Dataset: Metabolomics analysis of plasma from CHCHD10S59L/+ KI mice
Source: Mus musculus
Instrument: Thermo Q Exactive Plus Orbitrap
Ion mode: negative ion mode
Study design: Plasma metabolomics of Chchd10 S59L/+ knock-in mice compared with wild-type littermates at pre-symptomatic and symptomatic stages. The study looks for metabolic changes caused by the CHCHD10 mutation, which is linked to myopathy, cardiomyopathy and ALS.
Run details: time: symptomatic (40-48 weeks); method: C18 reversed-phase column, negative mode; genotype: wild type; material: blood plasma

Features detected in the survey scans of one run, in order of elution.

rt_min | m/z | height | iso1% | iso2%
11.49 | 225.149 | 2.0e5 | - | -
11.50 | 333.129 | 9.6e5 | 17 | -
11.50 | 395.100 | 2.3e5 | - | -
11.50 | 284.223 | 2.6e5 | 22 | -
11.50 | 268.192 | 2.0e5 | - | -
11.50 | 401.257 | 2.0e5 | - | -
11.51 | 497.233 | 4.2e5 | 29 | -
11.51 | 329.197 | 1.1e6 | 18 | -
11.51 | 353.234 | 1.1e6 | 23 | -
11.51 | 270.172 | 6.6e5 | - | -
11.51 | 347.185 | 4.3e5 | - | -
11.51 | 351.179 | 3.6e5 | - | -
11.51 | 269.176 | 2.5e5 | - | -
11.52 | 395.292 | 5.7e5 | 21 | -
11.52 | 100.932 | 3.7e5 | - | -
11.53 | 253.145 | 3.8e5 | 16 | -
11.53 | 173.925 | 3.8e5 | - | -
11.53 | 377.234 | 5.3e5 | - | -
11.54 | 255.160 | 9.6e5 | 12 | -
11.54 | 335.223 | 2.6e5 | 24 | -
11.54 | 277.142 | 2.2e5 | - | -
11.54 | 240.161 | 2.6e5 | - | -
11.55 | 405.265 | 6.6e5 | 25 | -
11.56 | 117.918 | 7.5e5 | - | -
11.56 | 473.253 | 2.1e5 | - | -
11.56 | 355.249 | 3.6e5 | - | -
11.57 | 354.229 | 1.2e6 | 22 | -
11.57 | 552.295 | 2.1e5 | - | -
11.57 | 344.200 | 2.0e5 | - | -
11.57 | 228.160 | 3.5e5 | - | -
11.58 | 187.133 | 9.6e5 | 12 | -
11.58 | 400.206 | 3.2e5 | 22 | -
11.58 | 118.926 | 3.2e5 | - | -
11.58 | 255.122 | 2.0e5 | - | -
11.58 | 455.256 | 1.9e5 | - | -
11.58 | 333.136 | 2.2e5 | - | -
11.59 | 326.234 | 3.2e5 | - | -
11.59 | 295.155 | 2.3e5 | - | -
11.59 | 349.203 | 1.2e6 | 24 | -
11.59 | 227.165 | 1.1e6 | 17 | -
